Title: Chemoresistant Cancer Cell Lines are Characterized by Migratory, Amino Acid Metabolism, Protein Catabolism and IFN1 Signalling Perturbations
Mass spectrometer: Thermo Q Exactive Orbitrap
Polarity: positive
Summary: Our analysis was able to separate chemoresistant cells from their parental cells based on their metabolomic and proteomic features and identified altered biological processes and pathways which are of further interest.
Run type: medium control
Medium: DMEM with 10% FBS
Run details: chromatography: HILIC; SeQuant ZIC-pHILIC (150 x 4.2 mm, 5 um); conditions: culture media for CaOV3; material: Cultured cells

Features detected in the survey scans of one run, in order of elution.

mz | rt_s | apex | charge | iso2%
182.103 | 773 | 1.1e6 | - | -
364.158 | 773 | 9.5e5 | - | -
90.091 | 773 | 7.3e5 | - | -
100.112 | 773 | 6.1e5 | - | -
212.176 | 773 | 5.6e5 | - | -
153.860 | 773 | 4.6e5 | - | -
137.079 | 774 | 2.1e6 | - | -
145.002 | 774 | 2.0e6 | - | -
274.092 | 774 | 1.6e6 | - | -
182.110 | 774 | 1.2e6 | - | -
121.065 | 774 | 9.0e5 | - | -
212.112 | 774 | 8.9e5 | - | -
182.014 | 774 | 6.5e5 | - | -
395.167 | 774 | 6.3e5 | - | -
351.122 | 775 | 1.7e6 | - | -
168.049 | 775 | 1.2e6 | - | -
145.028 | 775 | 1.2e6 | - | -
212.897 | 775 | 1.1e6 | - | -
147.000 | 775 | 8.8e5 | - | -
437.133 | 775 | 4.8e5 | - | -
188.035 | 775 | 2.7e6 | - | -
144.963 | 776 | 1.7e6 | - | -
167.057 | 776 | 1.4e6 | - | -
182.055 | 776 | 9.5e5 | - | -
146.961 | 776 | 7.3e5 | - | -
951.261 | 777 | 6.2e5 | - | -
171.149 | 777 | 6.0e5 | - | -
416.779 | 777 | 5.0e5 | - | -
950.930 | 778 | 1.2e6 | - | -
212.062 | 778 | 7.0e5 | - | -
208.118 | 778 | 6.7e5 | - | -
214.012 | 778 | 6.6e5 | - | -
472.377 | 778 | 6.2e5 | - | -
254.123 | 778 | 5.4e5 | - | -
144.967 | 779 | 2.3e6 | - | -
192.030 | 779 | 1.9e6 | - | -
951.042 | 779 | 1.5e6 | - | -
506.708 | 779 | 5.4e5 | - | -
950.819 | 780 | 1.8e6 | - | -
150.039 | 780 | 1.7e6 | - | -
